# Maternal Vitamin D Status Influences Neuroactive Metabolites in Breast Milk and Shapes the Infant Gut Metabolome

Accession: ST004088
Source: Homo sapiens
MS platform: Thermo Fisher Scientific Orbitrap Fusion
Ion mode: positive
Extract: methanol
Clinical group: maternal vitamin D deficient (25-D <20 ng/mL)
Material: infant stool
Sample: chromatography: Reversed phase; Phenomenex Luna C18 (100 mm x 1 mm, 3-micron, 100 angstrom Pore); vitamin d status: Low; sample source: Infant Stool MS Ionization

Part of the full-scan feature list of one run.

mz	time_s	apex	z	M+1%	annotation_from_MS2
129.0546	4	1.4e5	-	-
113.9637	12	4.3e5	-	-
129.0546	17	1.4e5	-	-
129.0546	22	1.4e5	-	-
129.0546	29	1.4e5	-	-
129.0546	32	1.5e5	-	-
129.0546	39	1.4e5	-	-
129.0546	43	1.3e5	-	-
129.0546	45	1.4e5	-	-
113.9637	52	3.6e5	-	-
129.0546	59	1.4e5	-	-
129.0546	65	1.5e5	-	-
184.9856	67	1.7e5	-	-
125.9862	76	1.2e6	-	-
128.0192	78	1.3e6	-	-
110.0087	80	1.4e6	-	-
111.0096	82	1.9e5	1	7
225.6481	82	1.4e5	2	31
151.0352	83	2.5e6	1	12
143.9967	83	2.1e6	1	3
110.0087	83	1.9e6	1	2
167.0127	83	1.7e6	1	5
102.9703	83	1.5e6	-	-
105.0033	83	3.6e5	-	-
246.1614	83	2.1e5	2	27
139.0179	83	2.0e5	-	-
116.0019	83	1.4e5	-	-
128.0191	83	3.5e6	1	3
100.0244	83	7.4e5	1	2
129.0200	83	4.0e5	1	8
129.9792	83	1.6e5	-	-
125.9862	84	8.0e6	1	3
216.9505	84	7.0e5	1	13
171.9917	84	6.1e5	-	-
148.9757	84	4.8e5	-	-
120.9809	84	4.1e5	-	-
156.0142	84	3.8e5	1	4
241.9995	84	3.3e5	1	24
257.9771	84	2.2e5	1	15
223.9890	84	1.9e5	1	23
239.9664	84	1.1e6	1	3
123.0403	84	1.0e6	1	13
255.9440	84	9.4e5	1	6
214.9175	84	6.5e5	1	3
132.9982	84	3.5e5	1	12
130.9652	84	2.9e5	-	-
232.9280	85	6.9e5	1	4
344.8753	85	1.5e5	1	7
218.9836	85	1.3e5	-	-
369.9244	85	1.3e5	-	-
125.9862	87	7.7e6	-	-
128.0192	87	2.8e6	-	-
147.1127	89	9.5e5	1	7
130.0862	89	5.5e5	1	6
175.1188	91	2.8e6	-	-	Arginine, C6H14N4O2 [M+H]+
104.1070	91	1.3e6	1	5	C5H14NO [M]+
156.0767	91	6.9e5	1	7
409.2710	91	6.5e5	1	23
176.1223	93	1.8e5	-	-
393.2972	93	4.4e5	-	-
104.1070	94	1.4e6	-	-	C5H14NO [M]+
162.0761	94	1.5e5	-	-
125.9863	95	2.0e6	-	-
162.1124	96	1.0e6	-	-
146.1175	98	1.0e6	1	8	C7H16NO2+
161.0920	101	1.1e6	1	6
265.0230	101	3.3e5	1	8
249.0455	103	2.4e5	1	5
139.5310	103	2.8e5	-	-
151.0390	103	2.0e5	-	-
130.5258	103	1.6e5	-	-
445.0859	103	1.4e5	1	14
157.0608	104	1.3e5	-	-
148.0604	104	2.4e6	-	-	glutamic acid, C5H9NO4 [M+H]+
192.0554	105	3.5e5	-	-
460.3627	105	1.8e5	1	28
106.0500	105	1.6e5	-	-	C3H7NO3 [M+H]+
246.1084	106	3.9e5	-	-	C9H16N3O5+
203.0526	106	3.0e5	1	7
380.1072	106	2.8e5	2	30
189.1234	106	2.0e5	1	9
280.9953	106	1.9e5	-	-
148.0603	106	3.5e6	-	-	glutamic acid, C5H9NO4 [M+H]+
200.0441	106	8.1e5	2	13
290.0757	106	7.3e5	2	19
132.0767	107	2.5e6	1	4
282.0870	107	2.5e5	2	30
102.0550	109	1.7e5	-	-
176.1029	109	1.5e5	1	9
164.0916	109	5.6e6	1	6	C6H14NO4+
148.0603	109	3.9e6	1	5	glutamic acid, C5H9NO4 [M+H]+
264.1186	109	2.1e6	1	11	C9H18N3O6+
130.0499	109	1.1e6	1	6
258.1446	109	9.4e5	1	11	C11H20N3O4+
120.0655	109	4.7e5	-	-	C4H10NO3+
146.0812	109	2.6e5	1	7
116.0706	110	2.0e6	-	-
134.0448	110	2.8e5	-	-	Aspartic acid, C4H7NO4 [M+H]+
166.0532	110	1.6e5	-	-
128.0707	110	1.5e5	1	8
175.0713	110	1.5e5	1	6
298.0619	110	1.6e5	2	20
247.0923	112	2.3e5	1	12
116.0706	113	4.9e6	-	-
145.1335	113	2.2e5	1	7
310.5889	113	2.1e5	2	23
136.0618	115	2.7e5	1	5
116.0706	116	5.4e6	1	5
384.1496	116	4.9e5	-	-
217.1295	116	1.4e5	1	9
126.0549	118	4.4e5	1	6	C6H8NO2+
220.5574	118	2.5e5	-	-
385.1812	118	2.0e5	1	15
331.1021	118	1.8e5	2	23
222.0969	118	3.0e6	-	-
369.1501	118	4.6e5	-	-
351.6154	119	2.4e5	2	26
546.2020	119	1.4e5	1	25	C20H36NO16+
443.1865	119	2.8e5	1	19	C16H31N2O12+
337.1603	119	1.8e5	1	18
175.1077	119	1.6e5	1	10
116.0706	120	3.6e6	-	-
144.0655	120	3.4e5	1	7	C6H10NO3+
241.0706	120	2.0e5	2	18
204.0864	120	5.6e6	1	9	C8H14NO5+
186.0759	120	2.2e6	1	8	C8H12NO4+
138.0549	120	1.3e6	1	7	C7H8NO2+
168.0655	120	4.0e5	1	10
223.1005	120	2.5e5	-	-
118.0861	124	3.8e6	1	5	C5H12NO2+
189.1233	124	3.3e5	-	-
343.1232	124	1.9e5	-	-
274.0919	124	1.8e5	1	13
224.1127	124	1.5e5	1	10
310.1129	125	7.3e5	1	12
489.1806	125	3.1e5	1	22
339.1759	125	2.9e5	1	16
292.1025	125	1.9e5	1	11
118.0862	126	4.3e6	1	4	C5H12NO2+
173.1396	126	5.8e5	1	8
635.2377	126	2.9e5	1	24
488.3938	126	2.0e5	1	28
420.1971	126	1.3e5	1	17	C17H30N3O9+
260.0530	130	2.1e5	1	8	C8H15KNO6+
244.0790	130	2.9e5	1	9
133.0318	130	1.9e5	-	-
150.0582	133	5.7e5	1	6	Methionine, C5H11NO2S [M+H]+
178.0710	135	1.6e5	1	7	C6H12NO5+
172.9770	136	2.0e5	1	5
405.0587	147	1.8e5	1	15
329.0866	150	3.3e5	2	27
332.0950	150	2.1e5	-	-	C11H19NNaO9+
348.0690	150	1.5e5	-	-
310.1127	150	1.7e7	1	11	C11H20NO9+
292.1022	150	4.5e6	1	11	C11H18NO8+
274.0917	150	4.2e6	1	11	C11H16NO7+
619.2178	150	1.0e6	1	30	C22H39N2O18+
264.1077	150	2.1e5	1	11
355.1710	150	1.9e5	1	15
149.0449	171	1.6e5	1	5
634.2173	174	6.2e5	1	28	C23H40NO19+
150.0583	174	5.3e5	-	-
133.0318	175	1.7e5	1	5
129.0546	176	4.0e5	-	-
113.0346	178	2.0e5	-	-
166.0723	179	5.0e5	1	7
265.0004	179	1.5e5	1	7
124.0393	180	9.9e5	1	6
147.0651	180	4.5e5	1	7
129.0546	180	6.8e5	1	7
101.0598	180	3.3e5	1	6
383.0632	180	1.4e5	1	16
178.1074	181	2.6e5	1	9	C7H16NO4+
187.0577	181	2.0e5	1	7
188.0917	182	2.0e5	1	9
169.0356	184	4.8e5	1	5
176.0554	190	1.7e5	-	-
137.0457	191	1.8e6	1	5
137.0457	193	1.7e6	-	-
132.1019	195	1.7e6	-	-
136.0757	196	3.6e5	1	9	C8H10NO+
182.0811	197	2.3e6	1	10	C9H12NO3+
132.1019	197	1.9e6	-	-
165.0546	198	4.9e5	1	9
132.1019	201	2.0e6	-	-
132.1019	202	2.3e6	-	-
132.1019	206	2.9e6	-	-
132.1018	209	3.4e6	1	6
132.1019	211	3.2e6	1	0	C6H14NO2+
153.0407	220	5.6e5	1	5
190.0710	241	1.6e5	-	-	N-acetyl-dl-glutamic acid, C7H11NO5 [M+H]+
129.0546	254	1.4e5	-	-
129.0546	259	1.5e5	-	-
129.0546	282	1.5e5	-	-
129.0546	309	1.4e5	-	-
129.0546	314	1.4e5	-	-
129.0546	320	1.4e5	-	-
129.0546	330	1.5e5	-	-
222.0761	340	1.6e5	-	-	C11H12NO4+
129.0546	343	1.5e5	-	-
